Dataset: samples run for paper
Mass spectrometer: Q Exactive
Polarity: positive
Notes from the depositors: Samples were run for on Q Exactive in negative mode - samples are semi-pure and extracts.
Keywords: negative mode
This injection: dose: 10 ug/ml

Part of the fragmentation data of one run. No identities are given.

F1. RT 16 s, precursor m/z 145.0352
> 122.0195(100)
> 121.9664(44)
> 128.9510(16)
> 103.9560(11)
> 59.9413(8)
> 84.9604(8)
> 62.9298(7)
> 132.9572(7)
> 130.9820(6)
> 133.9649(6)
> 97.0081(6)
> 55.9352(5)
> 140.0301(5)
> 117.9698(5)
> 104.0091(5)
> 115.9544(4)
> 116.9617(4)
> 75.9361(4)

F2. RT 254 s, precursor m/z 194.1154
> 194.1160(100)
> 135.0443(20)
> 170.9732(14)
> 142.9782(10)
> 141.9703(9)
> 188.9240(5)
> 149.0594(4)
> 58.0660(4)

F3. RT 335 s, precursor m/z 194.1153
> 194.1156(100)
> 135.0442(20)
> 170.9732(16)
> 189.0443(8)
> 58.0659(8)
> 142.9781(6)
> 141.9711(6)
> 72.0765(4)

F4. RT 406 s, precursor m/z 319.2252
> 319.2225(100)
> 294.8224(4)
> 83.9014(4)
> 218.9221(4)
> 70.0180(3)
> 57.0707(3)

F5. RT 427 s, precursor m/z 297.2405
> 297.2401(100)
> 95.0860(9)
> 209.0782(8)
> 109.1014(6)
> 279.2322(6)
> 123.0418(5)
> 137.0969(5)
> 121.1017(4)
> 159.1164(4)
> 81.0705(4)
> 109.0649(4)
> 252.2117(4)
> 223.0948(4)
> 160.1063(4)
> 57.0709(3)
> 211.8460(3)

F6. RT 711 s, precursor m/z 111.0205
> 88.0048(100)
> 97.0100(67)
> 87.0046(4)
> 106.0151(3)
